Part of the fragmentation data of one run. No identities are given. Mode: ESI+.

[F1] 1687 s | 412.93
301.16: 12.5%, 338.45: 13.2%, 352.46: 100.0%, 353.48: 30.7%, 354.43: 12.8%, 366.45: 11.8%, 367.48: 9.4%, 389.63: 9.0%, 391.20: 9.1%, 393.41: 11.6%, 394.24: 9.8%, 395.43: 43.3%, 395.86: 14.1%, 396.31: 23.5%

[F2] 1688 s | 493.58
177.19: 13.3%, 195.14: 74.8%, 299.36: 22.5%, 339.35: 13.1%, 366.38: 16.3%, 367.44: 14.7%, 401.23: 63.9%, 422.48: 35.4%, 453.80: 18.0%, 471.77: 41.7%, 475.28: 100.0%, 476.36: 28.7%, 479.56: 67.2%, 479.78: 14.5%

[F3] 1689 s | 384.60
263.24: 40.5%, 271.23: 100.0%, 296.31: 50.2%, 324.42: 45.4%, 327.10: 55.3%, 358.27: 46.5%, 359.26: 47.7%, 365.25: 59.7%, 365.85: 30.4%, 366.33: 92.6%, 367.18: 38.0%, 368.42: 32.3%, 369.27: 54.9%, 375.78: 35.3%

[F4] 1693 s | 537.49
287.22: 33.3%, 425.25: 100.0%, 425.72: 34.9%, 426.16: 23.6%, 511.89: 22.3%, 512.76: 24.5%, 514.56: 23.5%, 515.27: 26.8%, 515.76: 26.2%, 517.47: 21.8%, 518.11: 24.9%, 519.31: 25.7%, 519.69: 21.9%, 527.52: 24.4%

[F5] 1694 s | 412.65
297.29: 12.0%, 301.18: 27.1%, 351.01: 11.6%, 352.45: 100.0%, 353.45: 42.2%, 366.16: 15.5%, 383.45: 10.7%, 390.72: 10.8%, 392.62: 10.4%, 393.35: 10.2%, 394.11: 10.6%, 395.38: 61.0%, 395.66: 11.6%, 396.56: 31.5%

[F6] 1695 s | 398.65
199.18: 44.7%, 296.41: 64.0%, 299.21: 100.0%, 299.50: 18.8%, 338.43: 26.2%, 354.42: 17.2%, 360.34: 15.0%, 361.34: 35.0%, 376.35: 22.7%, 379.32: 58.4%, 380.35: 24.6%, 381.33: 33.0%, 382.35: 15.2%, 390.90: 17.1%

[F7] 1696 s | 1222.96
716.06: 4.1%, 878.06: 10.9%, 1040.13: 30.0%, 1040.42: 1.7%, 1222.99: 100.0%, 1223.25: 14.2%

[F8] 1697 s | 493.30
195.14: 88.3%, 299.33: 22.5%, 366.47: 43.2%, 367.47: 16.6%, 381.25: 19.5%, 401.23: 75.5%, 402.23: 13.1%, 422.45: 21.9%, 471.79: 37.6%, 475.30: 100.0%, 475.57: 15.5%, 476.29: 30.4%, 477.31: 16.6%, 479.53: 34.5%

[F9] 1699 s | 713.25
302.09: 12.1%, 335.21: 15.8%, 401.31: 19.3%, 525.40: 100.0%, 525.69: 12.6%, 526.40: 35.3%, 527.38: 36.1%, 528.36: 11.0%, 537.44: 73.1%, 538.45: 23.2%, 539.39: 22.3%, 693.45: 42.4%, 694.49: 20.8%, 695.48: 14.7%

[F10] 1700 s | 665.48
339.34: 42.5%, 475.34: 9.7%, 523.53: 100.0%, 524.57: 38.3%, 551.41: 23.3%, 552.36: 22.8%, 555.24: 13.1%, 607.41: 49.7%, 608.44: 17.4%, 629.29: 9.9%, 645.35: 8.5%, 646.52: 17.2%, 647.35: 58.7%, 663.52: 10.5%

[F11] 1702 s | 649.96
187.26: 23.6%, 323.25: 25.1%, 429.35: 19.4%, 431.34: 21.1%, 463.47: 83.9%, 464.43: 29.4%, 485.40: 19.5%, 499.34: 39.2%, 539.46: 15.4%, 549.40: 27.7%, 567.44: 64.9%, 568.46: 21.3%, 631.53: 100.0%, 632.48: 54.6%

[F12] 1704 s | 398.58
199.20: 41.8%, 296.42: 37.5%, 299.22: 100.0%, 338.48: 34.4%, 352.28: 32.1%, 361.32: 25.2%, 362.38: 20.1%, 368.09: 19.8%, 379.40: 45.5%, 379.72: 18.8%, 380.29: 37.2%, 381.32: 30.4%, 382.40: 27.0%, 388.77: 20.1%

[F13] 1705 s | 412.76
255.35: 10.4%, 301.22: 10.9%, 339.31: 10.0%, 352.46: 100.0%, 352.68: 10.9%, 353.44: 41.2%, 373.81: 10.0%, 388.22: 10.8%, 393.31: 33.9%, 395.38: 41.9%, 396.41: 19.3%, 402.19: 11.3%, 403.34: 15.6%, 404.13: 11.1%

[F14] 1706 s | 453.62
299.35: 11.3%, 313.36: 4.2%, 435.32: 100.0%, 435.56: 15.4%, 436.31: 36.5%, 437.27: 5.7%

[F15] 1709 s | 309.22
179.26: 40.0%, 231.13: 39.7%, 260.13: 50.8%, 266.47: 35.1%, 269.63: 58.3%, 286.99: 41.7%, 288.09: 47.8%, 290.03: 78.4%, 291.06: 95.4%, 291.92: 69.5%, 292.52: 100.0%, 293.33: 59.3%, 300.26: 65.5%, 308.89: 97.3%

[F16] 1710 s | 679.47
506.53: 6.9%, 507.55: 4.6%, 523.53: 8.4%, 537.57: 100.0%, 537.79: 10.9%, 538.55: 48.4%, 538.83: 5.2%, 539.45: 9.9%, 631.44: 4.6%, 661.58: 4.7%, 666.94: 4.8%, 679.47: 5.8%

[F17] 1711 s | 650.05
187.32: 21.2%, 227.24: 15.7%, 361.26: 22.6%, 389.23: 16.5%, 431.33: 26.6%, 463.51: 77.9%, 464.53: 28.0%, 497.34: 17.3%, 499.34: 50.5%, 525.42: 16.5%, 567.44: 70.1%, 593.50: 19.6%, 631.54: 100.0%, 632.56: 52.2%

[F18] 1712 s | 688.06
257.03: 40.3%, 349.04: 87.5%, 387.76: 39.1%, 501.76: 49.0%, 533.30: 100.0%, 545.32: 39.5%, 549.63: 86.8%, 595.35: 38.2%, 641.75: 38.8%, 643.41: 51.3%, 666.73: 63.2%, 669.37: 96.8%, 670.48: 70.4%, 675.13: 41.2%

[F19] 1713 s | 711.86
302.06: 9.6%, 333.18: 11.9%, 401.21: 10.9%, 439.10: 12.8%, 525.39: 100.0%, 526.37: 18.7%, 527.37: 38.3%, 537.42: 56.5%, 539.42: 22.3%, 571.56: 18.5%, 693.46: 29.2%, 694.42: 14.0%, 695.52: 14.6%, 709.49: 13.5%

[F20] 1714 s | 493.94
177.19: 10.2%, 195.16: 62.5%, 299.33: 14.8%, 367.45: 11.2%, 401.26: 67.0%, 402.28: 10.8%, 408.56: 12.6%, 422.49: 41.4%, 471.80: 27.4%, 475.26: 100.0%, 476.33: 19.1%, 477.35: 12.3%, 479.55: 81.8%, 479.86: 11.0%

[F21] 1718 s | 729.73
463.17: 7.7%, 641.38: 18.7%, 642.39: 17.1%, 671.55: 100.0%, 671.77: 15.7%, 672.57: 18.5%, 672.80: 7.5%, 673.58: 14.6%, 685.52: 11.5%, 709.53: 6.9%, 710.54: 10.7%, 711.55: 10.8%, 727.55: 95.8%, 727.78: 18.2%

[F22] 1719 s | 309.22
117.76: 32.4%, 135.51: 34.5%, 221.30: 81.7%, 252.21: 37.1%, 263.13: 35.9%, 266.91: 31.6%, 277.63: 45.3%, 284.80: 31.1%, 285.83: 68.9%, 290.20: 51.3%, 291.11: 100.0%, 293.24: 76.9%, 298.79: 32.3%, 299.92: 38.2%

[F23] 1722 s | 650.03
227.22: 20.7%, 299.24: 21.2%, 323.30: 21.5%, 429.31: 22.4%, 431.32: 19.2%, 463.46: 94.7%, 464.46: 22.2%, 485.39: 23.6%, 499.37: 36.4%, 500.40: 20.5%, 567.41: 72.6%, 568.44: 21.4%, 631.52: 100.0%, 632.53: 38.8%

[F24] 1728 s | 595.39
243.20: 22.4%, 271.22: 27.6%, 347.19: 22.3%, 469.30: 67.3%, 470.32: 21.8%, 509.32: 100.0%, 510.27: 29.1%, 559.50: 19.6%, 560.65: 24.6%, 570.70: 21.9%, 572.79: 18.1%, 577.55: 23.3%, 577.97: 20.3%, 578.98: 23.6%

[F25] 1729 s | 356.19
269.10: 49.1%, 285.22: 32.2%, 289.12: 100.0%, 310.94: 33.9%, 315.37: 47.4%, 319.27: 38.6%, 324.15: 42.1%, 327.85: 45.3%, 331.40: 38.7%, 332.04: 41.9%, 336.43: 39.9%, 337.00: 52.1%, 339.25: 87.6%, 340.54: 39.1%

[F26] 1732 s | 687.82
331.02: 49.4%, 339.39: 32.2%, 349.05: 63.1%, 533.35: 64.8%, 545.47: 42.8%, 570.30: 26.3%, 619.49: 34.6%, 638.69: 26.3%, 643.57: 29.8%, 650.01: 28.8%, 669.30: 100.0%, 670.31: 44.2%, 671.72: 31.6%, 685.51: 47.0%

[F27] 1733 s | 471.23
299.31: 35.4%, 299.61: 4.4%, 300.30: 6.7%, 435.30: 100.0%, 435.55: 16.1%, 436.28: 20.6%, 451.35: 11.3%, 452.55: 7.5%, 453.28: 46.5%, 453.60: 10.6%, 454.21: 5.6%

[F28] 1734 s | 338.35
145.51: 7.1%, 205.40: 9.2%, 207.22: 7.0%, 240.31: 6.9%, 254.43: 5.9%, 300.83: 7.7%, 303.34: 100.0%, 304.40: 11.1%, 316.27: 6.2%, 319.26: 7.1%, 321.40: 72.5%, 321.64: 15.6%, 322.35: 7.9%, 328.31: 7.5%

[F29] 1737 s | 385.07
271.25: 35.4%, 318.19: 33.5%, 338.08: 40.6%, 338.41: 36.0%, 342.45: 41.4%, 352.27: 34.6%, 363.26: 34.0%, 365.32: 40.0%, 366.27: 100.0%, 367.32: 72.7%, 369.11: 36.9%, 369.95: 35.2%, 376.37: 38.4%, 376.88: 35.4%

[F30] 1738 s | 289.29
177.25: 20.4%, 233.16: 100.0%, 233.43: 10.8%, 234.10: 13.4%, 247.87: 7.3%, 270.01: 10.7%, 271.40: 9.1%, 272.10: 6.6%, 275.26: 4.7%, 281.38: 4.1%

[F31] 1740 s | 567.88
301.19: 81.2%, 485.29: 50.8%, 520.91: 50.7%, 527.26: 46.0%, 538.20: 65.6%, 539.39: 55.9%, 549.05: 93.4%, 549.53: 100.0%, 550.59: 49.0%, 551.51: 52.9%, 552.61: 91.4%, 555.62: 47.1%, 557.95: 51.0%, 561.51: 48.1%

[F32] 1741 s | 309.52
209.26: 33.1%, 221.23: 71.2%, 223.30: 31.4%, 249.01: 45.4%, 252.20: 36.3%, 275.41: 26.4%, 285.06: 33.6%, 285.93: 27.5%, 286.93: 69.3%, 290.26: 66.2%, 290.86: 36.2%, 291.30: 100.0%, 291.93: 45.1%, 292.88: 28.4%

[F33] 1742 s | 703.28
504.45: 35.8%, 549.49: 62.1%, 563.54: 100.0%, 605.47: 78.5%, 611.24: 45.8%, 612.33: 34.7%, 646.54: 34.3%, 658.41: 40.4%, 683.47: 68.1%, 683.81: 36.9%, 684.55: 45.6%, 685.37: 75.3%, 685.89: 48.1%, 701.47: 57.4%

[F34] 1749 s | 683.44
287.18: 10.6%, 419.26: 28.7%, 519.44: 13.0%, 557.29: 31.7%, 597.30: 100.0%, 598.31: 36.2%, 611.39: 9.8%, 625.45: 8.6%, 660.83: 9.5%, 664.65: 22.0%, 665.53: 12.8%, 674.36: 14.1%, 674.66: 9.0%, 681.48: 13.8%

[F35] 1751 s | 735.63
335.12: 100.0%, 383.31: 26.4%, 401.31: 21.6%, 454.38: 13.8%, 523.45: 12.4%, 636.56: 11.5%, 637.50: 13.6%, 687.53: 34.9%, 689.43: 12.8%, 699.54: 19.5%, 700.20: 11.5%, 716.45: 14.8%, 717.46: 19.9%, 733.38: 14.7%

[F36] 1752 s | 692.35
520.63: 6.2%, 535.53: 4.7%, 537.54: 11.0%, 538.58: 5.0%, 549.54: 100.0%, 549.77: 16.7%, 550.53: 47.1%, 550.86: 8.8%, 551.55: 84.6%, 551.80: 9.3%, 552.57: 23.7%, 644.39: 6.7%

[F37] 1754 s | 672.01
283.14: 57.6%, 432.24: 77.5%, 461.26: 62.5%, 503.32: 89.3%, 515.35: 72.5%, 611.43: 79.0%, 620.81: 86.3%, 622.26: 61.1%, 625.26: 85.1%, 627.29: 67.1%, 631.44: 100.0%, 637.33: 96.2%, 653.52: 68.9%, 662.38: 58.8%

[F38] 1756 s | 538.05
281.31: 51.4%, 366.45: 52.3%, 425.22: 64.1%, 449.46: 45.8%, 492.76: 60.6%, 508.98: 53.5%, 517.29: 67.6%, 519.50: 100.0%, 520.44: 70.5%, 523.68: 61.9%, 524.90: 55.4%, 528.64: 41.4%, 529.46: 44.7%, 530.80: 46.4%

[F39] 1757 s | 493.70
177.22: 11.1%, 195.17: 81.2%, 299.35: 16.9%, 339.33: 10.9%, 366.45: 10.9%, 401.24: 71.6%, 408.52: 13.5%, 422.50: 47.3%, 475.30: 96.5%, 475.58: 11.2%, 476.29: 36.0%, 477.50: 19.8%, 479.55: 100.0%, 479.81: 18.9%

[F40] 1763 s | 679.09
506.53: 6.0%, 523.46: 6.9%, 537.56: 100.0%, 537.82: 19.2%, 538.54: 40.4%, 539.60: 5.8%, 661.32: 5.9%, 665.43: 4.3%, 677.53: 4.9%

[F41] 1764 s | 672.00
554.52: 84.4%, 617.53: 70.3%, 628.58: 87.7%, 634.76: 64.2%, 642.56: 86.4%, 651.05: 73.7%, 652.56: 73.8%, 653.53: 67.5%, 654.52: 62.3%, 655.29: 79.8%, 658.13: 80.7%, 659.88: 74.4%, 660.38: 77.5%, 669.53: 100.0%

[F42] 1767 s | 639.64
313.24: 24.3%, 375.25: 31.0%, 419.20: 20.1%, 513.30: 39.2%, 525.20: 18.8%, 526.21: 32.3%, 553.31: 100.0%, 554.32: 29.5%, 581.30: 27.8%, 582.29: 80.4%, 583.23: 24.8%, 621.29: 22.4%, 625.81: 14.7%, 639.47: 10.9%

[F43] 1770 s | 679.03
506.52: 7.8%, 537.56: 100.0%, 537.85: 11.2%, 538.54: 38.2%

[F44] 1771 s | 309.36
135.51: 33.2%, 221.25: 100.0%, 230.26: 38.9%, 249.76: 45.7%, 269.11: 30.3%, 273.25: 49.3%, 275.31: 55.0%, 284.16: 50.0%, 287.05: 30.6%, 290.91: 30.6%, 291.36: 54.6%, 292.03: 68.1%, 294.63: 32.9%, 301.01: 34.0%

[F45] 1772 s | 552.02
287.22: 26.2%, 425.19: 81.2%, 426.22: 17.6%, 465.29: 100.0%, 466.27: 18.0%, 507.99: 23.1%, 516.81: 19.3%, 533.42: 17.8%, 534.41: 28.1%, 534.81: 17.3%, 535.26: 22.5%, 537.81: 26.2%, 539.69: 17.5%, 541.74: 27.0%

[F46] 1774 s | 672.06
373.52: 41.7%, 469.26: 23.1%, 594.67: 23.5%, 614.38: 27.4%, 615.51: 23.3%, 626.01: 29.0%, 626.47: 33.7%, 643.51: 33.9%, 647.08: 52.1%, 650.86: 37.0%, 655.47: 53.9%, 660.05: 100.0%, 662.26: 68.7%, 663.91: 36.0%

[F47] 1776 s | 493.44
177.22: 13.6%, 195.18: 75.3%, 299.36: 18.9%, 339.32: 13.1%, 366.45: 20.3%, 381.24: 7.3%, 401.24: 58.6%, 402.29: 9.7%, 408.46: 11.2%, 422.50: 38.1%, 475.29: 100.0%, 476.30: 20.7%, 477.41: 13.0%, 479.53: 65.6%

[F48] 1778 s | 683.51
331.23: 9.5%, 419.22: 24.5%, 463.34: 12.8%, 557.30: 39.6%, 597.34: 100.0%, 598.34: 27.7%, 611.29: 9.5%, 658.62: 9.6%, 661.39: 16.9%, 664.63: 16.3%, 665.73: 9.9%, 666.31: 14.1%, 666.88: 13.7%, 681.53: 17.6%

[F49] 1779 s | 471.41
299.36: 37.8%, 300.32: 6.0%, 435.29: 100.0%, 435.58: 15.7%, 436.30: 29.1%, 452.46: 7.4%, 453.28: 50.5%, 453.56: 6.1%, 454.22: 5.1%

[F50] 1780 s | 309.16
111.51: 25.0%, 177.38: 27.8%, 221.35: 100.0%, 222.23: 43.7%, 232.13: 36.1%, 234.38: 36.1%, 237.34: 29.0%, 250.76: 52.6%, 264.45: 50.8%, 273.16: 35.2%, 289.13: 27.8%, 291.16: 69.1%, 293.02: 63.5%, 301.19: 60.5%

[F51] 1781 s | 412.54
301.26: 38.5%, 302.19: 9.3%, 338.46: 11.9%, 339.36: 8.5%, 352.44: 100.0%, 352.66: 10.3%, 353.45: 20.5%, 356.40: 7.6%, 366.41: 9.7%, 377.29: 10.3%, 393.32: 15.8%, 394.15: 10.0%, 395.35: 61.8%, 396.35: 8.7%

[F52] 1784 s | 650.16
187.36: 17.4%, 429.29: 14.1%, 431.35: 20.8%, 457.36: 13.8%, 463.48: 76.3%, 464.49: 25.8%, 485.35: 15.5%, 499.39: 36.6%, 500.38: 16.3%, 567.44: 41.8%, 568.50: 19.8%, 631.53: 100.0%, 632.48: 38.8%, 633.40: 15.4%

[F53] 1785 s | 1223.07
716.02: 1.9%, 878.08: 11.9%, 1040.10: 40.8%, 1041.06: 1.8%, 1223.01: 100.0%, 1223.30: 18.7%

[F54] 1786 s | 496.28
408.52: 15.3%, 409.43: 4.7%, 422.53: 40.0%, 423.53: 14.2%, 439.52: 7.1%, 478.65: 4.6%, 479.57: 100.0%, 479.81: 11.1%, 480.54: 28.1%, 481.68: 5.5%

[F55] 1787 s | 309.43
198.26: 16.6%, 199.13: 13.4%, 203.38: 13.4%, 209.26: 14.4%, 221.27: 100.0%, 250.26: 14.0%, 255.04: 14.1%, 273.31: 34.3%, 275.46: 17.3%, 278.38: 13.8%, 286.24: 16.3%, 288.76: 28.1%, 291.34: 19.6%, 293.35: 15.2%

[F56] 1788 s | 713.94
525.43: 70.0%, 526.38: 73.8%, 527.38: 100.0%, 528.39: 24.1%, 537.37: 28.4%, 538.44: 42.2%, 539.39: 59.6%, 540.38: 21.2%, 571.55: 39.5%, 573.54: 33.1%, 669.55: 41.1%, 694.49: 45.4%, 694.80: 21.9%, 695.43: 41.0%

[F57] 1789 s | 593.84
243.18: 10.8%, 331.25: 31.3%, 469.21: 31.4%, 509.30: 100.0%, 510.21: 16.8%, 523.29: 11.0%, 545.39: 10.7%, 565.45: 11.5%, 566.70: 11.2%, 572.78: 13.2%, 574.32: 10.8%, 574.91: 25.0%, 575.46: 12.7%, 578.36: 29.5%

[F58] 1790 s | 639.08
313.28: 4.7%, 375.20: 5.5%, 513.32: 6.2%, 525.25: 31.8%, 526.25: 11.4%, 553.36: 15.9%, 554.38: 4.8%, 581.27: 100.0%, 581.57: 10.8%, 582.28: 26.9%, 583.25: 7.0%

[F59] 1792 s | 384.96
289.19: 15.9%, 308.51: 15.7%, 313.29: 100.0%, 320.24: 15.7%, 329.36: 22.4%, 337.15: 24.8%, 349.30: 18.8%, 352.48: 17.3%, 353.11: 19.7%, 365.14: 42.1%, 366.41: 46.9%, 367.38: 56.3%, 368.34: 18.3%, 369.08: 19.2%

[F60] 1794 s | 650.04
187.31: 29.6%, 227.27: 16.1%, 299.34: 15.3%, 325.36: 20.9%, 431.35: 32.1%, 463.44: 81.9%, 464.44: 25.2%, 499.38: 40.1%, 553.44: 22.1%, 567.46: 58.9%, 568.41: 26.4%, 593.52: 18.5%, 631.51: 100.0%, 632.54: 33.8%

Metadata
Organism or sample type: Actinobacteria
Acquired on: amaZon ETD
Preparation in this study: 1 L cultures in IPS-2 medium extracted with EtOAc or BuOH; 100 ug analysed by LC-MS/MS on amaZon ETD ion trap.
Strain: CNT335
Extract: butanol
Method: amaZon ETD ion trap
Medium: IPS-2
Data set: actinomycete CNQ796, CNQ027, CNP993, CNP994, CNT335, CNX449, CNX657 extracts
Keywords: actinobacteria
MassIVE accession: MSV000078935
